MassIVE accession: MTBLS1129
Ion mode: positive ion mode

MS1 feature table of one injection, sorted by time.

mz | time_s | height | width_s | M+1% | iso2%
415.213 | 325 | 6.9e3 | 3 | 28 | -
627.533 | 325 | 5.3e3 | 59 | - | -
514.317 | 325 | 3.3e3 | 4 | - | -
268.261 | 325 | 9.3e3 | 2 | - | -
215.092 | 326 | 5.1e3 | 51 | - | -
429.368 | 326 | 2.2e4 | 3 | 28 | -
346.199 | 326 | 1.6e4 | 3 | 18 | -
185.113 | 326 | 7.0e3 | 104 | - | -
482.320 | 327 | 6.0e3 | 3 | 31 | -
521.217 | 327 | 5.3e3 | 3 | 37 | -
159.076 | 327 | 1.0e4 | 3 | - | -
307.128 | 327 | 8.3e3 | 3 | - | -
325.139 | 327 | 7.9e3 | 3 | 19 | -
230.122 | 327 | 6.4e3 | 3 | - | -
492.306 | 328 | 3.7e3 | 4 | 39 | -
288.200 | 328 | 6.7e3 | 2 | - | -
395.328 | 328 | 3.8e3 | 3 | - | -
370.296 | 329 | 5.7e3 | 3 | - | -
337.233 | 329 | 5.3e3 | 6 | - | -
168.023 | 329 | 3.5e3 | 47 | - | -
468.310 | 330 | 9.0e3 | 3 | 24 | -
468.305 | 330 | 8.4e3 | 4 | 26 | -
293.209 | 330 | 7.0e3 | 5 | 17 | -
457.229 | 330 | 1.2e4 | 3 | 25 | -
256.954 | 330 | 3.8e3 | 12 | - | -
241.981 | 331 | 1.7e4 | 2 | - | -
188.919 | 331 | 1.3e4 | 1 | - | -
316.055 | 331 | 1.3e4 | 2 | - | -
318.877 | 331 | 1.2e4 | 1 | - | -
231.908 | 331 | 9.0e3 | 7 | - | -
280.095 | 331 | 7.3e3 | 1 | - | -
212.070 | 331 | 5.8e3 | 2 | - | -
273.956 | 331 | 5.2e3 | 7 | - | -
77.038 | 331 | 4.5e3 | 2 | - | -
100.110 | 331 | 3.7e3 | 1 | - | -
167.012 | 331 | 1.5e4 | 117 | - | -
539.208 | 331 | 1.1e4 | 3 | 26 | -
167.548 | 331 | 3.7e3 | 11 | - | -
258.278 | 331 | 4.5e3 | 3 | - | -
318.299 | 332 | 2.0e4 | 4 | 19 | -
357.277 | 332 | 5.8e3 | 3 | 30 | -
531.273 | 332 | 4.2e3 | 3 | 36 | -
126.990 | 333 | 4.9e3 | 32 | - | -
531.266 | 333 | 4.3e3 | 3 | 35 | -
272.200 | 333 | 1.4e4 | 3 | - | -
255.945 | 333 | 1.0e4 | 4 | - | -
165.046 | 333 | 5.2e3 | 30 | - | -
256.168 | 333 | 4.1e3 | 3 | - | -
282.907 | 333 | 3.3e3 | 3 | - | -
786.597 | 333 | 3.2e3 | 25 | 54 | -
459.379 | 333 | 6.6e3 | 3 | 32 | -
239.966 | 334 | 8.1e3 | 34 | - | -
282.903 | 334 | 3.7e3 | 9 | - | -
125.083 | 334 | 3.3e3 | 3 | - | -
272.933 | 334 | 7.8e3 | 2 | - | -
288.200 | 334 | 7.7e3 | 3 | 19 | -
301.074 | 334 | 4.2e3 | 46 | - | -
492.308 | 334 | 3.7e3 | 8 | 43 | -
455.384 | 335 | 8.9e3 | 3 | 26 | -
760.582 | 336 | 5.5e3 | 20 | 38 | -
426.260 | 336 | 5.0e3 | 3 | - | -
382.315 | 337 | 1.3e4 | 3 | 22 | -
175.132 | 337 | 7.1e3 | 3 | - | -
321.133 | 337 | 1.3e4 | 4 | 21 | -
627.532 | 337 | 5.3e3 | 8 | - | -
337.436 | 337 | 4.5e3 | 2 | - | -
253.633 | 337 | 2.3e4 | 2 | - | -
149.058 | 337 | 1.8e4 | 3 | 10 | -
321.129 | 337 | 1.5e4 | 4 | 18 | -
353.078 | 337 | 8.1e3 | 3 | 23 | 10
552.259 | 337 | 5.5e3 | 3 | 34 | -
262.637 | 337 | 4.5e3 | 3 | - | -
104.106 | 338 | 2.6e4 | 5 | - | -
490.288 | 338 | 9.1e3 | 3 | 22 | -
272.933 | 338 | 7.3e3 | 10 | - | -
399.075 | 338 | 4.3e3 | 3 | 30 | -
295.607 | 338 | 3.9e3 | 3 | - | -
437.191 | 338 | 3.6e3 | 17 | - | -
357.277 | 338 | 4.8e3 | 3 | 28 | -
264.201 | 339 | 6.7e3 | 3 | - | -
73.531 | 339 | 4.2e3 | 116 | - | -
319.155 | 339 | 3.6e3 | 2 | - | -
231.907 | 339 | 6.3e3 | 5 | - | -
350.254 | 339 | 4.8e3 | 6 | 26 | -
312.292 | 340 | 3.5e3 | 3 | - | -
278.638 | 340 | 8.8e3 | 3 | - | -
627.529 | 340 | 4.8e3 | 2 | - | -
218.151 | 340 | 4.0e3 | 4 | - | -
228.267 | 341 | 1.7e4 | 3 | 18 | -
255.945 | 341 | 1.0e4 | 4 | - | -
437.348 | 341 | 3.5e3 | 3 | - | -
446.312 | 341 | 3.3e3 | 3 | - | -
542.325 | 341 | 5.6e3 | 3 | 34 | -
495.322 | 341 | 4.3e3 | 4 | - | -
239.962 | 341 | 7.1e3 | 2 | - | -
236.999 | 341 | 5.2e3 | 26 | - | -
627.537 | 342 | 5.2e3 | 3 | - | -
284.292 | 343 | 6.0e3 | 3 | - | -
264.268 | 343 | 4.7e3 | 3 | - | -
241.175 | 343 | 3.8e3 | 3 | - | -
300.289 | 343 | 2.3e4 | 3 | 20 | -
322.270 | 343 | 1.1e4 | 3 | 22 | -
255.942 | 343 | 1.1e4 | 12 | - | -
256.954 | 344 | 3.6e3 | 18 | - | -
149.059 | 344 | 8.5e3 | 3 | - | -
760.587 | 344 | 4.7e3 | 3 | - | -
282.903 | 344 | 3.3e3 | 3 | - | -
441.203 | 345 | 3.4e3 | 3 | - | -
625.245 | 345 | 3.3e3 | 3 | 36 | -
416.336 | 346 | 7.7e3 | 4 | 24 | -
445.338 | 346 | 4.9e3 | 5 | 30 | -
218.148 | 346 | 3.7e3 | 2 | - | -
358.169 | 346 | 3.4e3 | 3 | - | -
255.945 | 346 | 9.8e3 | 5 | - | -
358.165 | 346 | 4.0e3 | 3 | - | -
410.269 | 346 | 3.3e3 | 2 | - | -
452.277 | 346 | 2.2e4 | 3 | - | -
396.297 | 346 | 9.7e3 | 3 | 26 | -
410.264 | 346 | 3.6e3 | 3 | - | -
627.532 | 347 | 4.8e3 | 31 | - | -
282.907 | 347 | 3.7e3 | 3 | - | -
325.198 | 347 | 3.4e3 | 3 | - | -
398.318 | 348 | 9.2e3 | 3 | 31 | -
578.276 | 348 | 1.2e4 | 10 | 29 | -
494.554 | 348 | 9.0e3 | 4 | - | -
258.650 | 348 | 5.3e3 | 5 | 27 | -
595.264 | 348 | 4.7e3 | 9 | 31 | -
308.617 | 348 | 7.0e3 | 10 | 38 | -
267.648 | 349 | 3.4e3 | 3 | - | -
304.299 | 349 | 1.2e4 | 3 | 23 | -
432.418 | 349 | 6.8e3 | 3 | 29 | -
255.193 | 350 | 2.4e4 | 3 | - | -
231.907 | 350 | 5.4e3 | 5 | - | -
236.999 | 350 | 5.0e3 | 4 | - | -
482.324 | 350 | 1.2e4 | 3 | 24 | -
277.236 | 351 | 6.8e3 | 3 | 16 | -
256.299 | 351 | 5.3e3 | 3 | 19 | -
322.295 | 351 | 5.0e3 | 4 | 20 | -
272.933 | 351 | 6.5e3 | 6 | - | -
343.245 | 351 | 2.4e4 | 3 | 18 | -
511.157 | 352 | 1.3e4 | 3 | 27 | -
321.263 | 352 | 1.2e4 | 3 | - | -
325.198 | 352 | 4.7e3 | 2 | - | -
284.295 | 352 | 1.7e4 | 3 | 20 | -
527.131 | 352 | 8.0e3 | 4 | - | -
61.008 | 352 | 7.1e3 | 112 | - | -
217.104 | 352 | 3.4e3 | 5 | - | -
282.903 | 352 | 3.4e3 | 12 | - | -
279.229 | 352 | 4.6e3 | 3 | - | -
415.352 | 353 | 1.1e4 | 3 | 24 | -
337.272 | 353 | 5.9e3 | 4 | - | -
355.208 | 353 | 3.2e3 | 3 | - | -
478.294 | 353 | 1.1e4 | 3 | 23 | -
579.289 | 353 | 3.3e3 | 3 | - | -
275.644 | 354 | 5.1e3 | 3 | - | -
258.650 | 354 | 4.6e3 | 4 | - | -
301.074 | 354 | 3.4e3 | 19 | - | -
502.294 | 354 | 1.0e4 | 3 | 25 | -
568.337 | 354 | 4.2e3 | 3 | 30 | -
542.321 | 354 | 2.4e4 | 3 | 24 | -
516.306 | 354 | 2.4e4 | 9 | 24 | -
321.625 | 354 | 6.1e3 | 3 | - | -
520.575 | 354 | 5.7e3 | 2 | - | -
319.194 | 354 | 4.6e3 | 3 | - | -
361.272 | 354 | 3.9e3 | 8 | 31 | -
621.281 | 354 | 3.6e3 | 3 | - | -
579.279 | 354 | 3.4e3 | 6 | - | -
604.291 | 355 | 9.5e3 | 3 | 34 | -
240.099 | 355 | 5.8e3 | 3 | - | -
271.660 | 355 | 5.6e3 | 2 | 47 | -
526.305 | 355 | 3.2e3 | 5 | 37 | -
291.646 | 355 | 8.1e3 | 3 | - | -
291.192 | 356 | 7.4e3 | 4 | - | -
272.933 | 356 | 6.7e3 | 8 | - | -
440.274 | 356 | 5.8e3 | 3 | - | -
442.353 | 356 | 4.7e3 | 4 | 33 | -
126.994 | 356 | 4.2e3 | 3 | - | -
255.945 | 357 | 9.5e3 | 11 | - | -
160.985 | 357 | 4.9e3 | 24 | - | -
504.305 | 357 | 1.2e4 | 4 | - | -
566.276 | 357 | 6.5e3 | 3 | 34 | -
269.647 | 357 | 5.1e3 | 3 | 28 | -
302.614 | 357 | 4.1e3 | 3 | 31 | -
231.907 | 358 | 5.1e3 | 3 | - | -
269.643 | 358 | 4.9e3 | 4 | 29 | -
526.290 | 358 | 1.1e4 | 2 | 27 | -
398.326 | 358 | 1.8e4 | 4 | 22 | 28
526.296 | 358 | 1.1e4 | 4 | - | -
303.648 | 359 | 1.5e4 | 3 | 34 | -
350.314 | 359 | 3.6e3 | 2 | - | -
301.070 | 359 | 3.4e3 | 3 | - | -
473.197 | 360 | 1.8e4 | 4 | 21 | -
500.273 | 360 | 1.3e4 | 3 | 24 | -
460.282 | 360 | 7.4e3 | 2 | 28 | -
259.127 | 360 | 4.0e3 | 4 | - | -
457.400 | 360 | 9.8e3 | 3 | 27 | -
590.318 | 360 | 9.1e3 | 3 | 27 | -
337.273 | 360 | 9.0e3 | 4 | 25 | -
479.186 | 360 | 6.1e3 | 3 | - | -
255.232 | 360 | 6.0e3 | 3 | - | -
